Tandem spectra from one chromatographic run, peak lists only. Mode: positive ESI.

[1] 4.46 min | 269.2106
# mass,I
107.0859,461
109.0649,173
109.1013,503
111.0805,119
111.1167,93
117.0700,112
119.0856,110
121.1013,542
123.0806,57
123.1170,234
125.0962,130
127.1118,1000
131.0858,135
133.1009,168
135.0806,203
135.1167,398
137.1323,60
139.0388,152
139.0751,108
145.1010,129
147.1167,61
149.0958,266
149.1323,260
151.1114,55
153.0909,135
159.1169,212
163.1114,55
171.0648,164
173.1320,62
191.1791,97
205.1951,220
215.1791,223
223.1689,59
233.1895,509
251.1647,88
251.2003,251

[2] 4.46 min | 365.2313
# mass,I
105.0698,26
107.0857,107
109.0653,30
109.1015,115
111.0807,34
117.0698,25
119.0855,37
121.0649,29
121.1014,30
123.0800,25
125.0960,37
127.0753,21
131.0851,24
133.1014,35
135.0810,35
135.1169,28
137.0953,90
139.0744,21
145.1011,43
147.1165,38
157.1009,23
163.1115,114
165.0910,35
171.1164,34
175.1113,25
179.1068,36
193.0829,23
207.1377,118
223.1288,22
235.0352,24
273.1832,25
291.1950,93
301.2146,25
306.0975,24
347.2202,78
365.2297,1000

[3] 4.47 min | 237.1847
# mass,I
105.0701,111
107.0858,369
109.1014,1000
111.0812,32
119.0859,208
121.1014,468
123.0803,131
123.1169,281
125.0961,47
127.1116,55
131.0857,147
133.1013,136
135.0802,60
135.1169,316
137.0959,104
139.1120,48
145.1009,217
147.1161,37
149.0955,92
149.1326,108
151.1122,47
159.1167,203
161.1324,234
163.1116,203
163.1476,35
175.1482,54
177.1276,32
177.1636,164
179.1431,60
183.9110,31
184.0932,45
191.1423,38
201.1635,287
219.1378,54
219.1738,269
237.1834,438

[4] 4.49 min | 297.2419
# mass,I
105.0700,51
107.0858,525
109.1014,883
111.0807,301
119.0857,170
121.1012,1000
123.1170,332
127.1117,639
131.0854,157
133.1012,142
135.1167,934
137.0961,104
137.1323,278
139.0754,129
139.1112,53
141.0905,55
145.1006,102
147.1166,166
149.0957,107
149.1324,840
151.1115,121
151.1481,173
157.0857,131
159.1168,180
161.1322,127
163.1116,265
163.1473,235
167.1423,189
173.1323,149
177.1274,104
177.1626,55
187.1476,109
233.2258,455
243.2106,374
261.2211,538
279.2314,543

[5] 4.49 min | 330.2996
# mass,I
109.1013,55
121.1010,35
123.1170,40
130.0498,44
228.2315,32
264.2681,190
266.2191,31
274.2523,45
276.2681,76
277.2156,69
292.2629,122
294.2786,1000

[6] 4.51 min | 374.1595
# mass,I
105.0338,58
147.0439,1000
149.0596,584
191.0700,195
344.0838,30

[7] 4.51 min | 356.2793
# mass,I
144.1016,105
195.1741,1000
213.1846,948
297.2054,967
356.2803,516

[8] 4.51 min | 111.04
# mass,I
110.9145,25
111.0441,463
111.0807,1000

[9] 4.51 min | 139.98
# mass,I
116.9662,1000
139.9820,696

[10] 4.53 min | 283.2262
# mass,I
105.0700,179
107.0858,686
109.1014,1000
111.0807,318
113.0599,105
119.0857,196
121.1011,713
123.0806,251
123.1168,613
125.0600,112
125.0963,574
131.0857,227
133.1013,426
135.0799,111
135.1167,660
137.0959,207
137.1326,233
139.1117,445
145.1009,253
147.1165,277
149.0959,283
149.1323,594
151.1114,212
153.1273,200
159.1167,276
163.1109,191
163.1473,198
219.1738,101
223.1683,108
229.1948,291
237.1844,103
247.1686,115
247.2050,498
265.1816,164
265.2157,545
274.1703,115

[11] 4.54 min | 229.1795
# mass,I
101.0599,11
103.0756,148
109.1011,13
117.0913,45
137.1323,117
155.1428,356
173.1534,260
229.1794,1000

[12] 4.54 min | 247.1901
# mass,I
103.0757,106
117.0908,42
137.1323,289
155.1429,1000
173.1534,303
229.1794,867

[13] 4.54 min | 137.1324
# mass,I
109.0649,201
109.1016,202
119.0501,31
119.0855,56
137.1323,1000

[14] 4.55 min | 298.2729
# mass,I
107.0857,49
109.1014,93
121.1013,88
122.1043,44
123.1169,37
135.1167,61
136.1204,44
234.2288,40
250.2524,180
262.2245,31
262.2518,170
280.2629,1000

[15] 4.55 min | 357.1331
# mass,I
105.0337,250
147.0439,183
149.0596,1000
191.0700,839
193.0858,63
339.1894,40

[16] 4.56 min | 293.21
# mass,I
105.0703,284
107.0494,143
107.0858,344
109.0652,151
109.1014,271
111.0809,153
117.0698,138
119.0856,378
121.0646,119
121.1014,346
123.0805,211
125.0963,197
131.0856,280
133.1012,357
135.0804,161
135.1169,263
137.0960,712
145.1011,349
147.0799,163
147.1167,244
149.0961,551
149.1324,144
151.1116,765
159.1165,271
163.1115,802
165.1271,214
173.1322,143
177.1273,337
187.1117,178
205.1223,186
223.1326,720
229.1951,157
247.2051,194
257.1898,243
275.2001,783
293.2099,1000

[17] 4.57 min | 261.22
# mass,I
105.0700,79
107.0857,132
109.0649,45
109.1014,107
117.0701,50
119.0854,108
121.1012,250
123.1169,52
131.0854,104
133.1011,182
135.0804,42
135.1166,175
137.0961,72
137.1323,46
145.1011,137
147.1167,194
149.0232,189
149.0958,472
149.1320,87
151.1114,53
151.1477,24
159.1167,108
161.1322,221
163.1118,136
163.1478,75
173.1323,138
175.1477,64
177.1271,120
187.1481,80
191.1429,75
201.1637,49
205.1578,25
233.2261,60
243.1381,84
243.2104,541
261.2207,1000

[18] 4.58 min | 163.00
# mass,I
105.0338,353
116.9663,255
131.0015,68
139.9820,1000
149.0120,118

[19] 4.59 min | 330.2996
# mass,I
109.1014,50
125.0962,82
135.1164,40
157.0859,34
171.1009,36
189.1120,48
228.2314,33
264.2679,188
274.2532,43
276.2686,71
277.2161,85
292.2626,138
294.2786,1000

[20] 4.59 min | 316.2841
# mass,I
109.1015,33
120.0445,1000
141.0907,41
152.0704,311
165.0544,211
280.2346,36
280.2633,83
298.2738,39
316.2845,32

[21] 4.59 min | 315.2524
# mass,I
105.0702,142
107.0857,385
109.1014,812
113.0963,382
119.0856,222
121.1013,511
123.0806,113
123.1170,523
125.0961,440
131.0855,191
133.1012,379
135.1169,385
137.0961,105
137.1324,427
139.1116,103
145.1011,148
147.1167,487
149.0596,357
149.0959,135
149.1325,390
151.1115,118
151.1479,139
153.0910,112
159.1166,195
161.1322,362
163.1119,162
163.1477,192
165.1270,145
167.1432,106
173.1324,267
195.1374,159
209.1521,133
243.2101,293
251.1993,104
261.2206,262
279.2314,1000

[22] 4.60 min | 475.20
# mass,I
105.0338,193
117.0910,54
137.0597,40
149.0234,79
149.0596,1000
163.0751,181
193.0858,67
355.1635,66
415.1845,117
429.3362,41

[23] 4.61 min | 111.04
# mass,I
111.0442,350
111.0806,1000
111.0920,195
111.1175,34

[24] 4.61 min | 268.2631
# mass,I
107.0857,33
109.1014,35
111.1168,11
121.1012,41
123.1167,15
135.1167,27
149.1322,9
191.1789,9
197.1901,9
238.2525,224
245.0474,7
250.2526,174
251.2365,10
268.2630,1000

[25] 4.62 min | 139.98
# mass,I
116.9662,1000
139.9820,667

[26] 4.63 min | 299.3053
# mass,I
268.2630,1000
282.2786,151
299.3051,146

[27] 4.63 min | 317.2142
# mass,I
105.0702,155
107.0858,211
109.1014,352
111.0806,109
111.1170,73
119.0857,140
120.0445,168
121.0477,85
121.1012,554
123.1170,118
125.0960,65
133.1010,233
135.1167,596
137.0962,74
137.1322,101
139.1117,32
145.1013,31
147.1167,185
149.1322,157
151.1114,58
161.1321,140
163.1477,58
165.1279,43
175.1476,141
189.1304,32
217.1949,282
235.2044,51
245.2257,95
257.2658,33
263.2361,34
281.1927,200
299.2032,1000

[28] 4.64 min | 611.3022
# mass,I
125.0958,24
175.0957,15
189.1120,39
197.0782,112
211.0937,270
213.1117,66
225.1081,15
227.1275,116
249.1095,26
401.2142,17
423.1970,482
437.2137,266
451.2273,17
611.3008,1000

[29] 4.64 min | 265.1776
# mass,I
105.0703,58
107.0859,193
109.0652,44
109.1015,153
111.0807,33
119.0855,52
121.0648,56
121.1013,246
123.1168,49
131.0857,177
133.1011,47
135.0805,53
135.1169,137
137.1323,28
139.0752,25
145.1014,98
147.1165,40
149.0232,30
149.0596,26
149.0962,181
149.1322,121
151.0747,48
151.1113,39
159.1160,45
163.1113,43
163.1478,30
165.0902,84
167.1059,89
177.0913,25
189.1280,26
201.1632,44
205.1587,124
219.1751,168
247.1695,162
247.2050,103
265.1775,1000

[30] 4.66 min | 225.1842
# mass,I
105.0339,101
105.0702,150
107.0857,368
109.1014,1000
111.0807,177
111.1171,180
115.0754,33
119.0855,288
121.1011,188
123.0803,137
123.1168,496
125.0960,157
127.0756,31
133.1011,743
135.1168,88
137.0958,255
139.1116,31
147.1165,311
149.1325,162
151.1114,375
155.1064,76
161.1323,132
163.1481,147
165.0695,77
165.1272,66
165.1640,164
169.1223,72
179.1792,133
189.1635,703
197.0959,295
197.1900,32
207.1014,108
207.1377,108
207.1739,373
225.1833,293

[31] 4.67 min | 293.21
# mass,I
105.0703,61
107.0856,94
109.0649,45
109.1014,89
111.0804,36
117.0700,37
119.0856,83
121.1013,94
123.0804,49
125.0959,51
127.1118,30
131.0855,53
133.1011,78
135.0802,53
135.1169,67
137.0961,81
141.0910,50
145.1010,68
147.1163,61
149.0960,93
149.1320,46
151.1115,1000
159.1169,64
161.0954,57
163.1116,132
165.1271,106
173.1320,43
177.1270,144
187.1117,32
191.1430,38
223.1325,62
229.1947,51
247.2058,66
257.1889,52
275.2001,196
293.2097,435

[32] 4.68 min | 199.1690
# mass,I
100.0761,143
101.0595,33
106.9924,37
107.0858,513
109.1015,155
111.0806,213
111.1171,271
115.0754,41
121.1012,358
123.1169,101
125.0026,75
125.0962,142
135.1169,142
139.1116,46
158.0020,36
163.1479,1000
181.1584,247

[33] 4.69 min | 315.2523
# mass,I
105.0701,145
107.0857,305
109.1014,764
113.0963,564
119.0856,153
121.1013,476
123.1168,514
125.0959,121
131.0855,184
133.1010,319
135.1167,308
137.1323,333
139.1118,174
147.1166,445
149.0593,117
149.0959,143
149.1322,344
151.1115,147
151.1481,125
153.1270,113
159.1167,157
161.0963,145
161.1323,212
163.1116,131
163.1479,187
165.1269,176
167.1425,132
173.1323,257
187.1323,132
187.1480,110
243.2105,274
261.2206,273
269.1896,145
270.2692,136
279.2313,1000
297.1852,154

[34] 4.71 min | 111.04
# mass,I
106.0151,1000

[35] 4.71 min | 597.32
# mass,I
125.0959,30
183.0991,94
189.1118,40
211.0937,198
227.1276,141
249.1093,41
387.2367,42
409.2188,558
437.2138,225
597.3224,1000

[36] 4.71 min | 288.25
# mass,I
106.0865,1000
227.2002,322
240.2681,44
252.2682,33
270.2433,42
270.2789,189
288.2531,50

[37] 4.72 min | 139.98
# mass,I
111.9688,43
116.9661,1000
139.9819,651

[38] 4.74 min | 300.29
# mass,I
105.0336,128
106.0370,109
107.0860,103
109.1012,165
117.0549,33
121.1014,169
123.1168,58
135.1164,102
163.0747,120
164.0784,166
241.2159,59
264.2048,134
264.2678,169
269.2661,123
270.2789,67
282.2142,161
282.2786,1000
300.2891,377

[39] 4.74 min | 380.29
# mass,I
110.0715,1000
156.0766,893
334.2843,37
380.2893,124

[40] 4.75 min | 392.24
# mass,I
121.1013,33
147.0803,81
149.0232,445
149.0960,71
150.0265,207
161.0959,243
167.1064,40
201.1478,39
229.0745,33
251.1790,32
269.1895,351
297.1844,290
315.1949,1000
351.1858,48
369.1943,37

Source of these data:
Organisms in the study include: Homo sapiens, Felis catus
Acquired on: qExactive
Preparation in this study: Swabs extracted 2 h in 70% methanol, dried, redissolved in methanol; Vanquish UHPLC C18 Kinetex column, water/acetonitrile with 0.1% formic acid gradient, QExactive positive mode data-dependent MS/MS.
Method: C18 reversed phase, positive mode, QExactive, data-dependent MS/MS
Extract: 70% methanol swab extract
Study: Fermentation Festival Samples GNPS
